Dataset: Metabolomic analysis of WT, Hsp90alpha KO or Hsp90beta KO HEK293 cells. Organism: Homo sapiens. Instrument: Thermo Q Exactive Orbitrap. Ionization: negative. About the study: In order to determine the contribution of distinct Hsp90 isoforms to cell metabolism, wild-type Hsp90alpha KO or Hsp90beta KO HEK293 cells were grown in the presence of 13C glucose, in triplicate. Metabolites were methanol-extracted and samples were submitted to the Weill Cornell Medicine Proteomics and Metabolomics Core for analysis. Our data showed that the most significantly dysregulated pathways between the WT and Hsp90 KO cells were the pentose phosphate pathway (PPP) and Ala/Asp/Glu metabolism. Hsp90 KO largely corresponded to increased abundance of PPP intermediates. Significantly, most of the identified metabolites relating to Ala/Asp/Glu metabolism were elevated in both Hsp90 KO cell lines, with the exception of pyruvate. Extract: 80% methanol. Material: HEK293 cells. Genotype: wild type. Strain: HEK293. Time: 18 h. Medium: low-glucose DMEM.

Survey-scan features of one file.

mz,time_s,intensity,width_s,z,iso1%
169.020,629,1.8e5,10,-,-
149.056,629,1.2e5,16,-,-
190.039,629,1.1e5,30,-,-
84.951,629,8.9e4,23,-,-
312.120,629,8.5e4,11,-,-
292.059,629,8.4e4,8,-,-
147.975,629,8.4e4,13,-,-
110.985,629,7.7e4,21,-,-
263.071,629,7.6e4,25,-,-
77.567,629,6.3e4,13,-,-
169.050,629,4.8e4,8,-,-
139.999,629,4.6e4,15,-,-
111.999,630,2.6e5,11,-,-
322.135,630,2.4e5,19,-,-
173.082,630,1.5e5,70,-,-
135.945,630,1.4e5,25,-,-
293.081,630,1.2e5,13,-,-
788.133,630,1.2e5,13,1,58
193.082,630,1.1e5,21,-,-
366.142,630,8.4e4,11,-,-
241.922,630,5.7e4,18,-,-
95.976,632,1.9e5,29,-,-
95.025,632,1.5e5,112,-,-
179.056,632,1.1e5,30,-,-
166.051,632,6.0e4,23,-,-
137.941,632,4.9e4,18,-,-
239.068,632,4.0e4,12,-,-
577.036,633,1.7e5,17,-,-
809.113,633,1.3e5,14,-,-
222.066,633,8.1e4,25,-,-
256.050,633,7.8e4,20,-,-
792.147,633,5.9e4,7,-,-
186.052,633,5.9e4,18,-,-
142.015,633,5.5e4,18,-,-
290.776,633,5.1e4,18,-,-
312.062,633,4.3e4,7,-,-
787.131,634,3.8e5,13,-,-
213.017,634,2.4e5,14,-,-
161.057,634,1.9e5,16,-,-
132.954,634,1.5e5,14,-,-
